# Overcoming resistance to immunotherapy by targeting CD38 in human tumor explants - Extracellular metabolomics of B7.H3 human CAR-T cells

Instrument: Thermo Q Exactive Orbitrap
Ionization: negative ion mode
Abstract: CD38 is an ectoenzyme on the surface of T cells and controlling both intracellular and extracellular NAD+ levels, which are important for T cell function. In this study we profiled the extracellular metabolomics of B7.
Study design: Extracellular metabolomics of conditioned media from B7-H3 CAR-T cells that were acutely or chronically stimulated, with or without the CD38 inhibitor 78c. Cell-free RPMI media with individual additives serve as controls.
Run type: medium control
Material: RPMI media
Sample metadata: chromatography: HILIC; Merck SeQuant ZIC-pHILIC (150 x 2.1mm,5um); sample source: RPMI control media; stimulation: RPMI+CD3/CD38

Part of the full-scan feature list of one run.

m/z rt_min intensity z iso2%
177.092 2.05 6.9e5 - -
229.017 2.07 1.1e6 - -
329.649 2.07 8.4e5 - -
683.186 2.07 5.9e5 - -
305.096 2.09 2.3e6 1 -
190.033 2.09 1.4e6 - -
323.106 2.09 1.2e6 - -
287.085 2.09 1.2e6 - -
242.175 2.09 1.1e6 - -
233.092 2.09 1.1e6 - -
433.047 2.09 9.7e5 - -
171.102 2.11 1.9e6 - -
521.105 2.11 1.8e6 - -
208.043 2.11 8.8e5 - -
170.073 2.11 5.4e5 - -
80.965 2.11 4.9e5 - -
140.071 2.11 4.1e5 - -
239.140 2.11 4.1e5 - -
185.097 2.13 2.5e6 1 -
347.243 2.13 1.6e6 - -
141.092 2.13 1.2e6 - -
495.125 2.13 1.1e6 - -
329.094 2.13 7.4e5 - -
365.160 2.13 3.8e5 - -
167.107 2.13 3.3e5 - -
584.357 2.13 2.4e5 - -
514.283 2.14 2.5e6 1 -
107.050 2.14 2.4e6 - -
232.924 2.14 9.5e5 - -
142.099 2.14 9.2e5 - -
188.006 2.14 8.3e5 - -
319.227 2.14 8.1e5 - -
263.627 2.14 7.7e5 - -
242.012 2.14 7.5e5 - -
294.178 2.14 5.5e5 - -
173.118 2.14 5.4e5 - -
317.212 2.14 4.7e5 - -
269.139 2.14 3.7e5 - -
261.106 2.14 3.7e5 - -
116.928 2.14 3.7e5 - -
362.117 2.14 3.6e5 - -
273.043 2.14 2.7e5 - -
385.223 2.14 2.5e5 - -
319.075 2.16 1.1e6 - -
159.102 2.16 7.7e5 - -
221.154 2.16 6.2e5 - -
155.086 2.16 4.6e5 - -
285.126 2.16 4.1e5 - -
264.984 2.16 4.1e5 - -
418.041 2.16 4.0e5 - -
285.206 2.16 3.8e5 - -
111.045 2.16 3.3e5 - -
335.222 2.16 3.2e5 - -
181.087 2.16 2.3e5 - -
480.143 2.16 2.3e5 - -
301.120 2.18 1.9e6 - -
349.086 2.18 1.8e6 1 -
487.121 2.18 1.2e6 1 -
157.087 2.18 8.1e5 - -
127.076 2.18 7.7e5 - -
145.087 2.18 5.8e5 - -
183.102 2.18 5.5e5 - -
461.141 2.18 4.3e5 - -
283.191 2.18 4.2e5 - -
163.076 2.18 3.5e5 - -
225.616 2.18 3.4e5 - -
537.099 2.18 3.3e5 - -
512.267 2.18 3.0e5 - -
248.581 2.18 2.6e5 - -
196.097 2.18 2.5e5 - -
313.119 2.18 2.5e5 - -
230.012 2.18 2.3e5 - -
464.301 2.20 2.5e6 1 -
372.156 2.20 2.4e6 1 -
504.147 2.20 1.9e6 1 -
107.036 2.20 1.6e6 - -
245.129 2.20 1.6e6 - -
174.056 2.20 1.5e6 - -
538.131 2.20 1.3e6 1 -
684.219 2.20 1.0e6 - -
190.144 2.20 8.8e5 - -
372.099 2.20 8.7e5 - -
255.630 2.20 8.2e5 - -
231.589 2.20 7.9e5 - -
464.185 2.20 7.4e5 - -
386.208 2.20 6.6e5 - -
145.052 2.20 5.8e5 - -
132.056 2.20 5.6e5 - -
236.038 2.20 5.2e5 - -
273.170 2.20 5.1e5 - -
121.052 2.20 5.0e5 - -
154.022 2.20 4.6e5 - -
163.062 2.20 4.5e5 - -
122.036 2.20 4.3e5 - -
131.036 2.20 4.2e5 - -
203.557 2.20 4.2e5 - -
408.123 2.20 4.2e5 - -
96.969 2.20 4.2e5 - -
548.146 2.20 4.1e5 - -
148.051 2.20 4.0e5 - -
